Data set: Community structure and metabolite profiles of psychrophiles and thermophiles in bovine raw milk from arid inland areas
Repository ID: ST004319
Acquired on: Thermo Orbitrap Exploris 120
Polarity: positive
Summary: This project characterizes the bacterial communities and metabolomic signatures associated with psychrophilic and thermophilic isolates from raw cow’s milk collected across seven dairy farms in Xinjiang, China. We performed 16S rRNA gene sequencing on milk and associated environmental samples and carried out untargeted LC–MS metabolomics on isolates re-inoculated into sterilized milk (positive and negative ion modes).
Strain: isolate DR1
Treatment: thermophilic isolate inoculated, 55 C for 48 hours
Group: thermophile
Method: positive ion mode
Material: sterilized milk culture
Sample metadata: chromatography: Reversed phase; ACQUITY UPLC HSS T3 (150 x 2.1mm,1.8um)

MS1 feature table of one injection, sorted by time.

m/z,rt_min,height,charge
449.3108,7.14,2.4e5,-
869.6643,7.14,1.7e5,-
782.1657,7.14,3.4e5,-
104.1072,7.14,3.0e5,-
487.8349,7.14,2.6e5,-
843.4126,7.14,2.0e5,-
601.5759,7.14,1.9e5,-
363.6982,7.14,1.8e5,-
333.2363,7.14,1.7e5,-
912.7650,7.14,1.7e5,-
723.3889,7.15,3.7e5,-
849.1991,7.15,2.1e5,-
485.3581,7.15,1.9e5,-
862.8240,7.15,4.2e5,-
541.4529,7.15,2.3e5,-
410.2338,7.15,2.2e5,-
937.5487,7.15,1.8e5,-
555.3627,7.16,5.7e5,-
667.4808,7.16,5.5e5,-
458.3262,7.16,4.9e5,-
582.4744,7.16,4.9e5,1
597.4151,7.16,4.5e5,-
460.3022,7.16,4.2e5,-
781.5668,7.16,3.7e5,-
662.9506,7.16,2.9e5,-
897.6166,7.16,2.7e5,-
340.2855,7.16,2.4e5,-
692.9667,7.16,2.3e5,-
262.1808,7.16,2.2e5,-
865.0075,7.16,2.2e5,-
860.8113,7.16,2.1e5,-
641.2984,7.16,2.1e5,-
111.5221,7.16,2.1e5,-
124.0931,7.16,1.8e5,-
669.9580,7.16,7.0e5,-
853.2014,7.16,5.4e5,-
577.8770,7.16,4.3e5,-
864.4160,7.16,4.3e5,-
892.6589,7.16,3.9e5,1
863.4253,7.16,3.7e5,-
864.6223,7.16,3.3e5,-
863.6192,7.16,3.1e5,-
778.5635,7.16,2.9e5,-
752.4073,7.16,2.5e5,-
854.7107,7.16,2.1e5,-
685.5139,7.16,2.0e5,-
781.9644,7.17,5.3e5,-
430.3808,7.17,5.3e5,-
438.2888,7.17,4.0e5,-
163.9911,7.17,2.9e5,-
910.7520,7.17,2.3e5,-
643.4140,7.17,1.9e5,-
924.5350,7.17,1.8e5,-
545.3734,7.17,1.7e5,-
438.0597,7.17,2.4e5,-
427.3583,7.17,1.8e5,-
463.3443,7.17,1.7e5,-
848.6343,7.18,6.4e5,-
436.0626,7.18,4.0e5,-
859.6186,7.18,3.6e5,-
465.8215,7.18,3.3e5,-
667.9820,7.18,3.1e5,-
817.7811,7.18,3.0e5,-
712.2354,7.18,2.9e5,-
861.8312,7.18,2.9e5,-
670.9518,7.18,2.7e5,-
145.9859,7.18,2.7e5,-
779.5521,7.18,2.5e5,-
751.4060,7.18,2.4e5,-
765.5233,7.18,2.4e5,-
541.8936,7.18,2.3e5,-
832.2438,7.18,2.3e5,-
858.8279,7.18,2.0e5,-
443.8085,7.18,4.2e5,-
844.8054,7.18,2.8e5,-
840.0077,7.18,2.4e5,-
122.0967,7.18,2.0e5,-
424.4526,7.18,1.7e5,-
435.8112,7.19,3.6e5,-
711.5208,7.19,2.7e5,-
550.9087,7.19,4.9e5,-
555.8643,7.19,3.9e5,-
782.3613,7.19,3.0e5,-
860.6108,7.19,2.7e5,-
446.2865,7.19,1.7e5,-
539.4164,7.19,1.6e5,-
798.5707,7.20,2.6e5,-
274.2749,7.20,2.4e5,-
103.9559,7.20,2.1e5,-
368.3534,7.20,2.2e5,-
563.9064,7.20,1.8e5,-
844.4051,7.21,3.8e5,-
411.3636,7.21,3.0e5,-
825.5572,7.21,3.0e5,-
971.2086,7.21,2.7e5,-
451.3640,7.21,2.6e5,-
646.4585,7.21,2.2e5,-
602.4763,7.21,2.0e5,-
558.4497,7.21,1.9e5,-
230.1406,7.21,1.9e5,-
123.0920,7.21,1.5e5,-
940.6908,7.21,6.8e5,1
820.6005,7.21,5.4e5,1
781.5276,7.21,5.0e5,-
627.4238,7.21,3.4e5,-
514.4235,7.21,2.2e5,-
616.1419,7.21,1.9e5,-
396.4212,7.21,1.8e5,-
553.5116,7.21,1.8e5,-
262.1809,7.21,1.7e5,-
111.1171,7.22,5.2e5,-
199.1698,7.22,6.4e5,-
849.6363,7.22,4.5e5,-
858.6259,7.22,2.6e5,-
477.3198,7.22,1.9e5,-
531.3707,7.23,6.6e5,2
738.5087,7.23,4.3e5,-
604.9077,7.23,4.2e5,-
861.8320,7.23,3.9e5,-
659.5153,7.23,3.2e5,-
376.3198,7.23,2.8e5,-
816.5896,7.23,2.5e5,-
519.8806,7.23,2.5e5,-
433.2938,7.23,2.3e5,-
158.1543,7.23,1.7e5,-
858.4259,7.23,3.0e5,-
245.2271,7.23,2.5e5,-
368.4261,7.24,4.0e5,-
580.4180,7.24,3.0e5,-
782.1664,7.24,2.4e5,-
840.0082,7.24,2.3e5,-
319.3006,7.24,2.1e5,-
131.9746,7.24,2.1e5,-
897.6166,7.24,2.0e5,-
454.4997,7.24,2.0e5,-
863.0229,7.24,6.6e5,-
809.5608,7.24,6.2e5,1
344.3170,7.24,5.4e5,-
854.5913,7.24,4.2e5,-
582.8953,7.24,4.2e5,-
859.6182,7.24,2.9e5,-
607.3880,7.24,2.6e5,-
864.6165,7.24,2.6e5,-
973.6879,7.24,2.5e5,-
350.3426,7.24,2.0e5,-
336.3134,7.24,1.8e5,-
848.8028,7.25,4.3e5,-
648.4460,7.25,4.3e5,-
645.9689,7.25,4.1e5,-
553.8880,7.25,3.3e5,-
522.3581,7.25,2.8e5,-
487.3620,7.25,2.8e5,-
854.7111,7.25,2.4e5,-
844.0142,7.25,2.3e5,-
457.3513,7.25,2.2e5,-
429.0897,7.25,1.7e5,-
709.4839,7.25,1.6e5,-
533.3489,7.25,6.3e5,-
971.7098,7.25,3.5e5,-
843.4116,7.25,3.1e5,-
299.0624,7.25,2.7e5,-
740.5253,7.25,2.6e5,-
847.2195,7.26,5.0e5,-
251.0475,7.26,3.4e5,-
778.5628,7.26,2.9e5,-
242.2485,7.26,1.8e5,-
167.0559,7.26,3.7e5,-
304.2644,7.26,2.4e5,-
804.6061,7.27,6.7e5,-
672.4348,7.27,2.9e5,-
783.8103,7.27,2.7e5,-
650.9244,7.27,2.5e5,-
818.5776,7.27,2.2e5,-
670.6359,7.27,1.9e5,-
408.3698,7.27,1.9e5,-
862.0314,7.27,4.3e5,-
615.4890,7.27,3.8e5,-
862.2332,7.27,3.4e5,-
560.8823,7.27,3.0e5,-
844.8060,7.27,2.7e5,-
620.4442,7.27,2.5e5,-
628.5011,7.27,2.1e5,-
123.0919,7.27,1.6e5,-
555.5559,7.28,3.7e5,-
343.2121,7.28,3.5e5,-
558.4038,7.28,3.3e5,-
937.5488,7.28,2.6e5,-
497.8675,7.28,2.3e5,-
122.0967,7.28,2.0e5,-
341.3618,7.28,2.0e5,-
914.5558,7.28,1.8e5,-
849.2015,7.28,5.9e5,-
628.9115,7.28,2.8e5,-
844.2094,7.28,2.6e5,-
670.9600,7.28,2.3e5,-
215.1259,7.28,2.1e5,-
354.2500,7.28,1.8e5,-
124.0932,7.28,1.7e5,-
538.8687,7.29,3.7e5,-
595.1590,7.29,3.4e5,-
814.6892,7.29,2.8e5,-
604.9217,7.29,2.5e5,-
781.9655,7.29,2.4e5,-
519.1402,7.29,1.6e5,-
602.4762,7.30,4.4e5,-
319.2129,7.30,4.3e5,-
536.3909,7.30,2.4e5,-
429.2621,7.30,2.3e5,-
426.4683,7.30,2.0e5,-
118.5279,7.30,1.6e5,-
533.8510,7.30,3.7e5,-
781.5649,7.31,4.0e5,-
740.5268,7.31,3.9e5,-
879.5174,7.31,2.8e5,-
778.1581,7.31,2.5e5,-
500.3455,7.31,2.2e5,-
942.7046,7.31,6.1e5,1
540.4485,7.31,5.2e5,-
584.4748,7.31,3.5e5,-
840.0086,7.31,3.1e5,-
743.0049,7.31,3.1e5,2
805.6106,7.31,3.1e5,-
798.5697,7.31,3.0e5,-
509.8619,7.31,2.9e5,-
798.3206,7.31,2.4e5,-
594.6840,7.31,2.2e5,-
922.7489,7.31,2.2e5,-
577.5194,7.31,2.1e5,-
656.2287,7.31,1.9e5,-
487.3256,7.31,1.6e5,-
853.5944,7.32,6.6e5,-
369.2623,7.32,5.7e5,-
228.2328,7.32,4.8e5,-
326.3791,7.32,4.8e5,-
782.9558,7.32,4.4e5,-
847.4195,7.32,4.3e5,-
856.2125,7.32,2.5e5,-
817.5809,7.32,2.4e5,-
844.4051,7.32,2.4e5,-
313.2746,7.32,1.9e5,-
971.9598,7.32,1.6e5,-
495.3907,7.32,5.4e5,-
782.7558,7.32,4.6e5,-
528.8958,7.32,4.0e5,-
382.4420,7.32,3.8e5,-
427.3217,7.32,3.7e5,-
861.8323,7.32,3.5e5,-
799.5600,7.32,3.4e5,-
539.4169,7.32,3.3e5,-
860.4112,7.32,2.6e5,-
600.5062,7.32,2.4e5,-
519.3340,7.32,1.8e5,-
516.8561,7.33,3.9e5,-
973.9382,7.33,2.9e5,-
680.6225,7.33,2.2e5,-
818.1783,7.33,2.1e5,-
858.4270,7.33,3.1e5,-
494.8432,7.33,2.9e5,-
816.9908,7.34,2.6e5,-
602.4451,7.34,2.5e5,-
891.5649,7.34,2.4e5,-
274.2749,7.34,1.8e5,-
452.3958,7.35,6.7e5,1
496.4217,7.35,5.7e5,-
364.3434,7.35,4.5e5,-
458.3191,7.35,3.7e5,-
778.3588,7.35,3.4e5,-
101.7310,7.36,6.0e5,-
628.4651,7.36,5.3e5,-
779.5533,7.36,4.1e5,-
860.6094,7.36,3.3e5,-
472.8294,7.36,3.1e5,-
667.9819,7.36,3.0e5,-
713.9838,7.36,3.0e5,-
859.2183,7.36,2.8e5,-
959.6881,7.36,2.5e5,-
869.5603,7.36,2.4e5,-
751.4091,7.36,2.1e5,-
914.5566,7.36,1.8e5,-
844.0144,7.36,3.2e5,-
701.4575,7.36,3.0e5,-
858.6280,7.36,2.9e5,-
497.8678,7.36,2.1e5,-
297.2412,7.36,2.0e5,-
854.5911,7.36,2.0e5,-
163.9911,7.36,2.0e5,-
200.9731,7.36,1.9e5,-
533.2813,7.37,4.3e5,-
843.8139,7.38,4.1e5,-
546.3708,7.38,3.1e5,-
538.8692,7.38,2.3e5,-
594.6846,7.38,2.0e5,-
462.3544,7.38,1.9e5,-
862.6243,7.38,4.9e5,-
718.5157,7.38,2.3e5,-
973.4421,7.38,2.1e5,2
487.3459,7.39,5.7e5,-
816.5911,7.39,3.3e5,-
783.8101,7.39,2.9e5,-
753.4229,7.39,2.8e5,-
687.5020,7.39,2.7e5,-
497.3893,7.39,2.6e5,-
311.3150,7.39,2.4e5,-
844.2088,7.39,2.6e5,-
692.4730,7.39,1.6e5,-
427.2467,7.40,4.9e5,-
696.5016,7.40,3.8e5,2
645.9693,7.40,3.7e5,-
502.3450,7.40,3.7e5,-
633.4203,7.40,3.1e5,-
230.1407,7.40,2.4e5,-
274.2750,7.40,2.3e5,-
701.9584,7.40,2.2e5,-
494.8430,7.40,2.1e5,-
907.6797,7.40,2.0e5,-
262.1810,7.40,2.0e5,-
408.3329,7.40,4.8e5,-
506.8823,7.40,3.2e5,-
541.4159,7.40,2.8e5,-
555.8643,7.40,2.6e5,-
856.2120,7.40,2.1e5,-
891.5661,7.40,2.1e5,-
104.1073,7.40,2.1e5,-
863.4244,7.41,3.9e5,-
332.7348,7.41,3.0e5,-
860.0197,7.41,3.0e5,-
845.0066,7.41,2.7e5,-
955.6566,7.41,2.4e5,-
122.0967,7.41,2.3e5,-
717.5223,7.41,2.3e5,-
215.1260,7.41,2.2e5,-
731.4939,7.41,2.1e5,-
637.3075,7.42,5.7e5,-
783.1575,7.42,3.8e5,-
589.3941,7.42,4.3e5,-
847.6138,7.42,3.9e5,-
629.4066,7.42,3.2e5,-
654.3340,7.42,3.2e5,-
844.8063,7.42,2.7e5,-
854.7114,7.42,2.4e5,-
445.1215,7.42,2.2e5,-
456.3194,7.42,1.6e5,-
858.4266,7.43,2.9e5,-
145.9859,7.43,2.6e5,-
861.8306,7.43,2.5e5,-
591.5000,7.43,2.2e5,-
973.1989,7.43,2.6e5,-
881.7529,7.43,2.1e5,-
865.2078,7.44,3.8e5,-
860.4103,7.44,3.4e5,-
544.5470,7.44,1.8e5,-
548.3022,7.44,5.4e5,-
844.6066,7.44,2.9e5,-
635.1308,7.44,2.5e5,-
109.5218,7.44,2.5e5,-
576.3337,7.45,3.9e5,-
817.5811,7.45,3.8e5,-
798.5704,7.45,2.3e5,-
721.9836,7.45,2.1e5,-
840.4085,7.45,3.5e5,-
855.2186,7.45,2.8e5,-
692.5481,7.45,2.2e5,-
833.2437,7.45,1.9e5,-
457.3515,7.45,1.8e5,-
699.9710,7.45,3.9e5,-
784.0611,7.45,3.5e5,-
783.7477,7.45,3.2e5,-
859.0289,7.45,2.9e5,-
869.5613,7.45,2.6e5,-
294.2800,7.45,2.5e5,-
971.9607,7.46,3.1e5,-
912.6345,7.46,2.9e5,-
816.7905,7.46,2.9e5,-
846.6199,7.46,2.8e5,-
780.5740,7.46,2.8e5,-
932.6326,7.46,2.3e5,-
856.2132,7.46,3.2e5,-
817.7815,7.46,2.3e5,-
548.9017,7.47,2.8e5,-
295.2277,7.47,2.4e5,-
949.5710,7.47,2.1e5,-
880.5212,7.47,1.7e5,-
